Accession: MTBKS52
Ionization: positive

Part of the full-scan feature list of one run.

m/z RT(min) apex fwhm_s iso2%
441.212 5.48 2.1e1 4 -
158.009 5.48 1.9e1 3 -
115.969 5.50 1.2e1 10 -
479.125 5.50 1.9e1 3 -
331.086 5.51 5.0e1 2 -
641.196 5.51 1.6e1 7 -
963.287 5.52 1.4e1 3 -
139.990 5.52 1.1e1 3 -
515.152 5.53 2.8e1 4 -
680.194 5.53 2.1e1 4 -
177.056 5.53 9.1e0 5 -
595.178 5.54 1.1e1 4 -
716.202 5.55 5.2e1 5 -
673.198 5.56 1.1e1 3 -
815.221 5.56 7.1e0 5 -
836.279 5.56 2.4e1 3 -
158.004 5.56 1.4e1 10 -
115.965 5.57 1.0e1 7 -
596.296 5.58 1.2e1 3 -
317.247 5.59 2.1e1 6 -
154.970 5.59 7.9e0 3 -
743.230 5.61 1.7e1 4 -
741.215 5.61 3.2e1 4 -
186.959 5.61 3.2e1 23 -
115.970 5.61 1.5e1 3 -
111.524 5.61 8.1e0 4 -
141.963 5.62 4.2e1 17 -
128.955 5.63 5.3e1 33 -
141.960 5.65 3.6e1 7 -
519.116 5.65 9.1e0 3 -
599.309 5.66 3.1e1 4 -
771.254 5.66 2.3e1 4 -
799.210 5.66 1.3e1 5 -
419.158 5.67 1.2e1 4 -
769.209 5.67 3.5e1 3 -
740.204 5.68 9.1e0 6 -
114.970 5.68 8.1e0 6 -
759.212 5.68 8.1e0 4 -
729.672 5.69 1.1e1 3 -
115.965 5.70 1.5e1 10 -
949.248 5.70 1.1e1 6 -
186.964 5.71 3.0e1 6 -
111.987 5.71 2.4e1 10 -
491.129 5.71 1.7e1 3 -
742.197 5.72 5.1e1 4 -
768.326 5.72 1.5e1 3 -
177.059 5.72 9.1e0 4 -
711.196 5.72 2.7e1 3 -
100.511 5.73 1.2e1 4 -
112.018 5.78 2.2e1 12 -
111.990 5.78 1.6e1 5 -
154.995 5.78 1.5e1 6 -
1052.981 5.78 1.2e1 4 -
169.976 5.79 1.1e1 4 -
873.759 5.80 4.6e1 4 -
130.970 5.81 5.0e1 65 -
979.964 5.83 1.4e1 4 -
219.106 5.83 3.5e1 4 -
115.969 5.83 1.7e1 3 -
141.962 5.84 5.1e1 37 -
227.028 5.84 3.1e1 3 -
1129.958 5.84 1.6e1 4 -
1124.338 5.85 1.9e1 5 -
139.041 5.88 4.6e1 5 -
791.294 5.88 1.8e1 5 -
306.016 5.88 1.7e1 4 -
237.960 5.89 4.8e1 4 -
1315.049 5.89 1.2e1 5 -
1286.353 5.89 1.8e1 5 -
233.988 5.89 1.8e1 4 -
982.935 5.90 5.0e1 4 -
1209.416 5.90 3.7e1 5 -
831.243 5.90 2.4e1 5 -
983.116 5.91 3.6e1 5 -
527.162 5.92 4.4e1 5 -
689.221 5.93 5.4e1 6 -
130.967 5.93 4.8e1 9 -
110.022 5.93 1.7e1 12 -
115.966 5.94 1.5e1 13 -
367.106 5.94 1.5e1 5 -
930.340 5.96 1.9e1 4 -
801.229 5.97 1.8e1 3 -
745.210 5.98 3.7e1 5 -
171.997 5.98 1.3e1 6 -
1025.330 5.98 1.1e1 4 -
452.247 5.99 1.5e1 3 -
285.177 6.00 2.1e1 4 -
154.994 6.00 1.3e1 4 -
1478.353 6.03 1.1e1 5 -
145.930 6.04 1.0e1 6 -
241.886 6.05 9.1e0 5 -
775.209 6.05 4.9e1 5 -
776.226 6.05 2.3e1 4 -
713.148 6.05 7.1e0 4 -
100.511 6.06 1.3e1 4 -
171.996 6.06 1.3e1 4 -
201.012 6.07 8.1e0 4 -
527.166 6.08 3.2e1 7 -
169.980 6.08 2.0e1 5 -
111.987 6.08 1.8e1 10 -
672.212 6.09 1.7e1 3 -
711.188 6.09 1.4e1 5 -
186.961 6.10 4.2e1 18 -
100.508 6.11 9.1e0 4 -
110.023 6.12 1.5e1 6 -
865.246 6.13 2.1e1 5 -
193.122 6.15 8.1e0 3 -
817.247 6.16 2.6e1 6 -
145.934 6.17 1.4e1 11 -
114.973 6.17 9.1e0 3 -
111.524 6.18 7.1e0 8 -
177.058 6.19 7.9e0 5 -
442.270 6.20 2.3e1 5 -
100.510 6.20 1.0e1 3 -
565.164 6.20 7.1e0 3 -
111.984 6.21 2.0e1 4 -
143.957 6.21 7.1e0 5 -
110.019 6.22 2.0e1 5 -
447.232 6.22 1.5e1 4 -
855.340 6.23 1.3e1 5 -
115.076 6.25 2.4e1 5 -
158.004 6.26 1.7e1 11 -
112.016 6.27 2.3e1 29 -
690.206 6.27 3.7e1 4 -
509.140 6.27 2.1e1 6 -
114.974 6.28 1.1e1 7 -
154.996 6.29 1.8e1 5 -
171.998 6.29 1.1e1 8 -
287.054 6.30 4.8e1 2 -
301.254 6.31 4.3e1 6 -
399.206 6.31 2.5e1 4 -
288.064 6.31 1.2e1 5 -
428.133 6.31 9.1e0 3 -
112.961 6.32 1.6e1 5 -
671.208 6.32 7.9e0 4 -
111.521 6.32 7.1e0 9 -
141.963 6.33 4.6e1 18 -
110.018 6.33 2.0e1 9 -
158.009 6.33 1.2e1 6 -
171.998 6.33 1.1e1 8 -
669.189 6.33 4.9e1 5 -
613.162 6.33 2.5e1 3 -
115.966 6.33 1.4e1 15 -
442.267 6.34 5.4e1 5 -
111.986 6.34 2.1e1 16 -
612.187 6.34 1.9e1 4 -
493.148 6.34 1.1e1 5 -
478.160 6.35 5.4e1 3 -
447.231 6.35 3.9e1 4 -
714.299 6.35 1.9e1 4 -
241.080 6.35 1.4e1 3 -
475.134 6.36 2.5e1 5 -
159.964 6.36 1.2e1 4 -
600.335 6.38 1.4e1 3 -
130.016 6.38 7.1e0 8 -
547.299 6.38 5.0e1 5 -
255.215 6.39 2.1e1 6 -
791.272 6.39 1.5e1 4 -
117.960 6.39 7.1e0 3 -
128.956 6.41 5.0e1 17 -
186.962 6.41 4.1e1 4 -
115.971 6.41 1.0e1 4 -
112.961 6.41 9.1e0 6 -
149.135 6.43 2.4e1 6 -
169.983 6.43 1.8e1 8 -
195.139 6.44 4.9e1 3 -
284.076 6.44 3.0e1 4 -
156.971 6.44 1.3e1 3 -
128.952 6.44 4.8e1 9 -
112.019 6.44 2.6e1 6 -
669.193 6.45 2.9e1 4 -
159.122 6.45 1.9e1 5 -
1462.091 6.45 1.3e1 5 -
159.968 6.47 1.2e1 6 -
405.123 6.49 2.1e1 5 -
893.487 6.49 1.9e1 2 -
130.014 6.50 1.2e1 6 -
699.203 6.53 4.5e1 3 -
112.016 6.54 2.7e1 5 -
171.997 6.54 1.5e1 6 -
846.121 6.54 1.0e1 5 -
870.790 6.55 7.1e0 3 -
800.301 6.60 3.9e1 6 -
115.965 6.60 1.6e1 13 -
186.962 6.60 3.8e1 3 -
301.255 6.60 3.0e1 2 -
110.019 6.60 2.1e1 7 -
111.983 6.60 2.1e1 8 -
729.377 6.60 1.8e1 3 -
114.976 6.61 9.9e0 4 -
791.268 6.63 1.1e1 3 -
111.520 6.65 7.1e0 6 -
791.283 6.66 9.1e0 4 -
154.999 6.68 1.6e1 6 -
112.962 6.68 1.1e1 5 -
117.962 6.68 8.1e0 5 -
141.960 6.69 3.8e1 6 -
111.987 6.69 2.3e1 9 -
169.983 6.69 1.3e1 4 -
141.003 6.70 7.1e0 6 -
186.964 6.71 4.4e1 7 -
114.972 6.71 9.1e0 5 -
186.958 6.72 4.3e1 7 -
159.970 6.72 1.1e1 11 -
145.931 6.72 8.1e0 4 -
130.008 6.72 7.1e0 5 -
117.935 6.74 8.1e0 8 -
141.964 6.75 5.0e1 12 -
115.965 6.75 1.7e1 3 -
184.983 6.76 1.5e1 9 -
785.110 6.76 8.1e0 4 -
113.025 6.76 6.3e0 6 -
285.175 6.77 2.8e1 4 -
158.003 6.77 2.4e1 12 -
186.961 6.80 4.8e1 13 -
100.509 6.81 1.6e1 5 -
112.963 6.81 1.0e1 3 -
130.012 6.81 9.1e0 5 -
154.991 6.82 2.3e1 8 -
115.963 6.82 1.6e1 5 -
139.986 6.83 1.8e1 3 -
171.992 6.83 1.4e1 3 -
100.514 6.83 1.2e1 3 -
117.965 6.87 7.1e0 8 -
130.006 6.89 9.1e0 4 -
285.169 6.92 1.6e1 4 -
410.209 6.92 1.4e1 3 -
171.993 6.92 1.4e1 5 -
154.998 6.93 1.6e1 3 -
128.953 6.93 4.3e1 3 -
102.015 6.93 1.2e1 6 -
201.010 6.93 7.1e0 6 -
111.983 6.96 1.8e1 4 -
126.965 6.96 8.1e0 4 -
112.018 6.97 3.7e1 31 -
599.315 6.98 4.9e1 8 -
600.308 6.98 1.6e1 3 -
169.981 6.98 2.2e1 12 -
267.166 6.98 8.8e0 6 -
303.888 6.98 6.5e0 3 -
156.969 7.00 1.2e1 3 -
141.962 7.01 5.2e1 6 -
159.965 7.01 1.5e1 5 -
114.975 7.01 1.1e1 6 -
158.002 7.04 1.2e1 8 -
115.967 7.04 1.6e1 4 -
492.169 7.04 8.1e0 5 -
141.960 7.05 4.7e1 7 -
330.075 7.07 2.9e1 4 -
141.964 7.08 4.6e1 8 -
111.986 7.09 1.7e1 4 -
712.219 7.11 5.5e1 4 -
143.958 7.11 1.0e1 6 -
128.952 7.12 3.8e1 4 -
177.130 7.13 4.2e1 5 -
307.092 7.13 4.1e1 4 -
505.359 7.13 4.0e1 5 -
679.447 7.13 3.8e1 4 -
387.162 7.13 3.3e1 5 -
559.293 7.13 1.3e1 3 -
121.105 7.13 1.1e1 5 -
109.097 7.13 7.1e0 5 -
374.292 7.14 3.3e1 8 -
311.224 7.14 3.2e1 3 -
1091.506 7.14 2.6e1 5 -
680.442 7.14 2.1e1 4 -
353.239 7.14 2.1e1 2 -
258.207 7.14 1.2e1 4 -
775.267 7.14 1.1e1 5 -
346.265 7.15 3.8e1 4 -
487.347 7.15 2.3e1 4 -
1092.527 7.15 2.1e1 4 -
112.954 7.15 8.1e0 3 -
681.414 7.15 4.4e1 4 -
125.097 7.15 1.0e1 3 -
223.136 7.15 9.1e0 3 -
236.182 7.16 1.3e1 5 -
362.143 7.16 1.3e1 4 -
113.968 7.17 3.7e1 5 -
267.068 7.17 3.7e1 6 -
111.988 7.17 2.5e1 3 -
863.229 7.17 1.1e1 3 -
557.168 7.18 2.6e1 5 -
171.995 7.18 1.3e1 6 -
147.115 7.18 1.0e1 3 -
110.024 7.19 1.5e1 7 -
158.010 7.19 1.3e1 5 -
149.135 7.20 4.6e1 3 -
962.426 7.20 1.1e1 2 -
133.103 7.22 1.4e1 3 -
114.970 7.23 1.0e1 4 -
102.026 7.24 7.1e0 9 -
297.222 7.26 1.1e1 3 -
111.521 7.26 1.1e1 9 -
660.140 7.26 8.1e0 5 -
186.962 7.27 5.0e1 21 -
141.960 7.27 3.3e1 5 -
208.947 7.28 9.1e0 5 -
158.006 7.30 1.9e1 5 -
115.968 7.31 1.9e1 11 -
141.964 7.31 4.2e1 11 -
110.019 7.31 2.1e1 14 -
114.964 7.31 7.1e0 5 -
102.095 7.33 1.1e1 5 -
145.935 7.34 1.5e1 9 -
130.008 7.34 1.1e1 5 -
112.017 7.36 3.8e1 19 -
182.994 7.36 1.0e1 6 -
171.996 7.37 1.3e1 3 -
114.973 7.37 1.1e1 8 -
139.992 7.39 2.4e1 4 -
433.121 7.39 1.8e1 6 -
112.518 7.39 8.0e0 2 -
100.508 7.40 1.8e1 9 -
127.041 7.40 1.5e1 8 -
143.966 7.40 1.3e1 6 -
201.011 7.41 7.1e0 4 -
111.984 7.42 2.1e1 14 -
154.994 7.42 2.0e1 5 -
432.111 7.42 1.5e1 5 -
130.013 7.44 1.0e1 4 -
169.976 7.45 1.8e1 6 -
172.001 7.45 1.0e1 3 -
283.069 7.48 5.0e1 5 -
115.972 7.48 1.7e1 4 -
474.119 7.48 7.1e0 4 -
238.072 7.48 5.1e1 6 -
285.068 7.48 3.8e1 4 -
193.126 7.48 2.5e1 5 -
238.065 7.49 4.4e1 6 -
251.136 7.49 2.3e1 3 -
110.022 7.49 1.7e1 9 -
555.149 7.49 1.4e1 2 -
102.018 7.49 9.3e0 3 -
515.201 7.49 7.1e0 3 -
123.123 7.50 2.5e1 5 -
105.072 7.50 1.2e1 4 -
525.145 7.52 1.8e1 5 -
112.962 7.52 1.1e1 9 -
401.219 7.53 1.2e1 4 -
494.194 7.53 1.5e1 7 -
615.307 7.54 4.6e1 4 -
583.336 7.54 1.3e1 5 -
177.132 7.55 4.6e1 6 -
159.122 7.55 3.9e1 5 -
685.459 7.55 3.1e1 3 -
267.071 7.56 3.9e1 8 -
712.409 7.56 2.9e1 4 -
489.361 7.56 2.1e1 5 -
699.430 7.56 1.5e1 3 -
150.140 7.56 1.2e1 8 -
186.959 7.57 3.0e1 9 -
995.445 7.57 1.6e1 4 -
427.181 7.57 1.2e1 7 -
125.094 7.57 1.1e1 5 -
683.488 7.58 2.3e1 3 -
100.510 7.58 1.7e1 9 -
362.300 7.59 3.9e1 6 -
171.102 7.59 1.3e1 4 -
169.981 7.59 1.1e1 3 -
166.134 7.60 1.5e1 2 -
113.963 7.61 3.5e1 6 -
143.958 7.61 9.1e0 3 -
121.104 7.62 2.3e1 3 -
114.975 7.62 7.1e0 7 -
112.517 7.63 9.1e0 14 -
213.157 7.64 2.6e1 6 -
107.088 7.64 1.1e1 2 -
603.324 7.64 2.5e1 6 -
569.368 7.64 2.5e1 5 -
158.007 7.64 1.5e1 5 -
391.288 7.64 9.1e0 5 -
113.100 7.64 9.1e0 3 -
119.088 7.65 4.3e1 7 -
135.121 7.65 3.3e1 9 -
137.135 7.65 2.9e1 5 -
367.162 7.65 1.3e1 3 -
109.104 7.65 1.3e1 7 -
272.082 7.65 1.1e1 3 -
721.380 7.65 7.1e0 5 -
485.245 7.66 4.9e1 7 -
133.104 7.66 4.9e1 8 -
121.101 7.66 2.3e1 5 -
487.232 7.66 2.1e1 5 -
866.402 7.66 2.0e1 5 -
215.171 7.66 2.0e1 5 -
580.304 7.66 9.0e0 3 -
480.239 7.67 3.9e1 4 -
749.298 7.67 1.5e1 4 -
536.154 7.67 1.0e1 3 -
111.523 7.67 9.0e0 6 -
167.144 7.68 2.2e1 4 -
236.072 7.68 1.1e1 5 -
114.971 7.68 1.1e1 4 -
123.081 7.68 8.1e0 9 -
273.088 7.70 3.0e1 4 -
186.966 7.72 3.5e1 7 -
165.142 7.73 8.9e0 3 -
215.155 7.74 8.1e0 5 -
169.980 7.76 2.1e1 9 -
